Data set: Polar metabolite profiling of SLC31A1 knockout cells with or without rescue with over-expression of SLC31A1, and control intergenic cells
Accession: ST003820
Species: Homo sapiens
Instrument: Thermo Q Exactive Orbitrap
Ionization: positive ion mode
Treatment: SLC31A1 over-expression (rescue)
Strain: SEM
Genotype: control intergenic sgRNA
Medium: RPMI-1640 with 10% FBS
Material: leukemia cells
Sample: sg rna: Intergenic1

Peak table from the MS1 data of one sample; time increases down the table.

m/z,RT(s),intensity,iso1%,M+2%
143.154,213,3.7e5,-,-
427.178,213,3.1e5,-,-
116.071,215,5.2e5,-,-
155.054,215,2.7e5,-,-
193.134,215,2.2e5,-,-
473.919,215,1.8e5,-,-
878.878,216,2.4e6,31,31
103.087,216,2.1e6,-,-
109.040,216,1.8e6,-,-
87.092,216,1.6e6,-,-
126.102,216,1.4e6,-,-
126.055,216,1.3e6,-,-
128.118,216,1.1e6,-,-
498.880,216,1.0e6,20,24
215.054,216,7.9e5,-,-
230.976,216,7.4e5,-,-
900.860,216,7.2e5,34,29
128.028,216,6.5e5,-,-
457.202,216,5.4e5,-,-
894.852,216,3.8e5,-,-
910.851,216,3.7e5,-,-
232.974,216,2.6e5,-,-
224.103,216,2.3e5,-,-
268.118,216,2.2e5,-,-
233.151,216,2.0e5,-,-
489.228,216,2.0e5,-,-
663.454,216,1.9e5,-,-
150.066,218,1.7e6,-,-
177.098,218,1.4e6,-,-
111.001,218,8.5e5,-,-
153.113,218,6.5e5,-,-
469.907,218,4.7e5,-,-
373.169,218,4.5e5,-,-
86.060,218,4.5e5,-,-
130.097,218,4.5e5,-,-
377.146,218,4.4e5,-,-
340.060,218,4.0e5,-,-
113.067,218,3.4e5,-,-
422.978,218,2.9e5,-,-
113.074,218,2.6e5,-,-
513.020,218,2.3e5,-,-
87.624,218,2.2e5,-,-
353.129,218,2.1e5,-,-
195.076,218,2.0e5,-,-
163.082,218,1.9e5,-,-
166.061,218,1.9e5,-,-
748.581,218,1.9e5,-,-
753.562,218,1.8e5,-,-
773.625,218,1.8e5,-,-
111.092,220,2.2e6,-,-
179.093,220,2.1e6,-,-
139.098,220,1.8e6,-,-
114.066,220,1.3e6,-,-
169.108,220,1.2e6,-,-
156.077,220,1.1e6,-,-
115.086,220,1.1e6,-,-
165.077,220,1.0e6,-,-
188.093,220,9.6e5,-,-
209.103,220,8.7e5,-,-
145.097,220,7.7e5,-,-
216.124,220,7.6e5,-,-
141.077,220,7.3e5,-,-
144.113,220,6.9e5,-,-
131.081,220,6.6e5,-,-
142.097,220,6.5e5,-,-
440.943,220,6.4e5,-,-
211.119,220,5.9e5,-,-
195.088,220,5.8e5,-,-
115.123,220,5.5e5,-,-
203.103,220,4.9e5,-,-
86.096,220,4.6e5,-,-
129.102,220,4.5e5,-,-
156.113,220,3.8e5,-,-
89.071,220,3.6e5,-,-
207.088,220,3.5e5,-,-
274.140,220,3.4e5,-,-
231.098,220,3.2e5,-,-
169.072,220,2.8e5,-,-
198.099,220,2.6e5,-,-
313.176,220,2.4e5,-,-
438.379,220,1.9e5,-,-
234.077,221,6.9e5,-,-
868.888,221,6.2e5,36,28
573.017,221,5.9e5,-,-
229.091,221,5.1e5,-,-
159.076,221,4.3e5,-,-
114.068,221,4.3e5,-,-
251.082,221,4.2e5,-,-
594.999,221,3.8e5,-,-
113.075,221,3.7e5,-,-
133.072,221,3.3e5,-,-
354.075,221,2.7e5,-,-
112.112,221,2.3e5,-,-
817.651,221,1.8e5,-,-
873.923,223,7.3e5,47,29
146.069,223,2.9e5,-,-
134.060,224,3.9e5,-,-
657.049,224,2.5e5,-,-
563.027,224,2.3e5,-,-
189.098,224,2.3e5,-,-
470.901,224,1.9e5,-,-
450.901,224,1.7e5,-,-
482.906,226,2.0e6,19,18
152.071,226,1.9e6,11,-
121.040,226,5.7e5,-,-
523.956,226,5.2e5,-,-
186.076,226,4.0e5,-,-
100.112,226,2.9e5,-,-
100.052,226,2.7e5,-,-
847.907,226,2.6e5,-,-
143.087,227,4.2e5,-,-
595.957,227,2.0e5,-,-
140.028,227,1.9e5,-,-
96.068,227,1.8e5,-,-
158.165,227,1.8e5,-,-
103.087,229,1.2e6,-,-
119.081,229,6.7e5,-,-
115.039,229,2.9e5,-,-
99.052,229,2.5e5,-,-
99.058,229,1.9e5,-,-
170.038,229,1.9e5,-,-
168.065,231,1.3e6,-,-
140.107,231,5.8e5,-,-
144.079,231,4.1e5,-,-
143.076,231,3.6e5,-,-
150.055,232,1.1e6,-,-
129.066,232,1.0e6,-,-
836.916,232,7.8e5,32,28
846.906,232,7.3e5,-,-
135.066,232,5.6e5,-,-
381.021,232,5.0e5,-,-
143.077,232,2.6e5,-,-
289.137,232,2.1e5,-,-
848.903,232,2.0e5,-,-
199.027,232,2.0e5,-,-
290.269,232,1.8e5,-,-
229.104,234,2.0e6,-,-
255.043,234,9.8e5,-,-
225.069,234,8.8e5,-,-
331.147,234,8.1e5,17,-
177.113,234,6.0e5,-,-
232.119,234,5.5e5,-,-
174.076,234,4.5e5,-,-
187.098,234,3.5e5,-,-
385.049,234,3.2e5,-,-
172.206,234,2.4e5,-,-
233.114,234,2.2e5,-,-
189.087,234,2.2e5,-,-
141.077,234,2.1e5,-,-
625.077,234,2.1e5,-,-
307.050,234,2.0e5,-,-
128.143,234,1.8e5,-,-
219.043,234,1.8e5,-,-
171.022,234,1.8e5,-,-
241.150,234,1.7e5,-,-
150.076,235,1.6e6,-,-
446.011,235,3.2e5,-,-
553.044,235,3.1e5,-,-
202.071,235,2.2e5,-,-
85.040,239,4.9e5,-,-
196.072,239,2.5e5,-,-
74.096,240,2.4e6,-,-
85.076,240,2.0e6,-,-
150.112,240,1.6e6,-,-
157.097,240,1.6e6,8,-
215.103,240,1.3e6,11,-
158.190,240,1.1e6,13,-
103.050,240,9.5e5,-,-
217.082,240,7.9e5,-,-
115.050,240,6.3e5,-,-
191.067,240,5.3e5,-,-
229.082,240,5.3e5,-,-
479.946,240,4.8e5,-,-
197.128,240,4.7e5,-,-
208.097,240,2.7e5,-,-
174.099,240,2.6e5,-,-
321.065,240,2.6e5,-,-
474.010,242,1.6e6,23,13
448.977,242,1.2e6,-,-
309.127,242,6.8e5,23,-
268.104,242,3.8e5,-,-
469.202,242,3.7e5,-,-
154.050,243,2.4e5,-,-
336.023,245,2.0e6,-,-
258.080,245,4.4e5,-,-
284.070,245,3.2e5,-,-
215.066,245,3.1e5,-,-
241.027,245,2.9e5,-,-
226.074,245,2.3e5,-,-
249.130,247,5.3e5,-,-
338.019,247,1.7e5,-,-
217.104,248,2.3e6,6,-
180.087,248,1.6e6,-,-
112.050,248,1.1e6,-,-
259.115,248,4.7e5,-,-
113.034,248,3.3e5,-,-
95.024,248,2.3e5,-,-
137.046,248,1.9e5,-,-
178.061,248,1.8e5,-,-
97.076,251,2.5e6,-,-
